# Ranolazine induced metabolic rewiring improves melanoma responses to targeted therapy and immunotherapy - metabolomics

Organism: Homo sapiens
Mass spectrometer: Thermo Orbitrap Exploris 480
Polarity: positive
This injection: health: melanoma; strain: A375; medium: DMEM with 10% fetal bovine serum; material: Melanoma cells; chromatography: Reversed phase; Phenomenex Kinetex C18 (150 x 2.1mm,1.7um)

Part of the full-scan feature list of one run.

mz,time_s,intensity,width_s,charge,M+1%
128.019,231,1.7e5,2,-,-
103.051,231,1.3e5,4,-,-
95.044,231,8.7e5,6,-,-
114.558,231,5.2e5,4,-,-
74.531,231,3.9e5,5,-,-
255.939,231,2.8e5,3,-,-
417.847,231,2.5e5,4,-,-
371.264,231,2.0e5,2,-,-
95.546,231,1.8e5,2,-,-
277.860,231,1.6e5,4,-,-
116.962,231,1.5e5,4,-,-
123.040,232,7.9e5,4,1,17
94.546,232,7.5e5,5,-,-
157.988,232,3.9e5,7,-,-
84.081,232,3.9e5,8,-,-
234.957,232,3.3e5,8,-,-
102.533,232,3.2e5,6,-,-
398.763,232,3.1e5,5,-,-
230.140,232,1.1e5,2,-,-
182.962,232,9.5e4,8,-,-
399.770,232,3.8e5,2,-,-
412.778,232,2.5e5,4,-,-
131.055,232,2.4e5,3,-,-
74.033,232,2.3e5,3,-,-
174.999,232,2.3e5,4,-,-
115.016,232,1.7e5,3,-,-
185.081,232,8.8e4,3,-,-
82.022,232,9.1e5,4,-,-
318.887,232,6.5e5,5,-,-
139.018,232,5.8e5,5,-,-
99.531,232,4.9e5,7,-,-
312.943,232,4.8e5,2,-,-
97.991,232,4.4e5,5,-,-
143.997,232,4.2e5,5,-,-
82.019,232,2.4e5,2,-,-
79.018,232,2.3e5,4,-,-
84.960,232,2.2e5,4,-,-
154.986,232,2.0e5,2,-,-
97.534,232,1.9e5,4,-,-
90.028,232,1.8e5,4,-,-
94.502,232,1.8e5,4,-,-
163.491,232,1.7e5,2,-,-
262.120,232,1.4e5,4,-,-
110.542,233,8.5e5,6,-,-
91.028,233,5.2e5,5,-,-
123.049,233,3.8e5,4,-,-
92.522,233,2.7e5,2,-,-
83.517,233,2.4e5,3,-,-
190.979,233,2.2e5,2,-,-
104.542,233,6.9e5,5,-,-
102.553,233,3.4e5,3,-,-
138.495,233,1.7e5,2,-,-
208.039,233,1.4e5,2,-,-
70.013,233,7.9e5,4,-,-
173.030,233,4.8e5,8,-,-
385.754,233,2.6e5,4,-,-
117.028,233,2.5e5,2,-,-
170.961,233,2.0e5,3,-,-
400.272,233,2.0e5,2,-,-
215.980,233,1.5e5,2,-,-
125.055,233,1.3e5,2,-,-
149.940,233,1.0e5,2,-,-
126.989,233,9.7e4,2,-,-
92.006,233,9.4e4,1,-,-
174.953,233,8.8e5,3,-,-
131.930,233,3.4e5,4,-,-
132.004,233,2.6e5,9,-,-
174.957,233,2.6e5,2,-,-
111.541,233,1.7e5,3,-,-
320.884,233,1.5e5,3,-,-
240.161,233,1.5e5,1,-,-
308.858,233,1.4e5,2,-,-
133.927,233,1.3e5,3,-,-
185.023,233,1.2e5,5,-,-
261.888,233,1.2e5,2,-,-
149.953,233,1.0e5,4,-,-
89.003,233,6.5e4,1,-,-
213.983,234,3.9e5,3,-,-
302.914,234,1.6e5,3,-,-
150.014,234,1.5e5,17,-,-
99.034,234,1.0e5,5,-,-
115.522,234,7.8e4,8,-,-
159.969,234,9.1e5,3,-,-
93.504,234,1.8e5,5,-,-
359.149,234,1.2e5,32,-,-
536.166,234,9.3e4,4,-,-
255.944,234,8.6e4,2,-,-
116.015,234,7.9e4,5,-,-
194.975,234,7.9e4,5,-,-
282.910,234,1.5e5,5,-,-
179.064,234,8.9e4,11,-,-
199.975,234,2.2e5,3,-,-
126.990,234,6.7e4,2,-,-
184.003,235,1.8e5,2,-,-
201.976,235,1.6e5,2,-,-
114.017,235,1.4e5,3,-,-
241.607,235,7.6e4,4,-,-
165.994,235,7.2e4,5,-,-
248.649,235,5.3e4,1,-,-
137.037,235,2.0e5,9,-,-
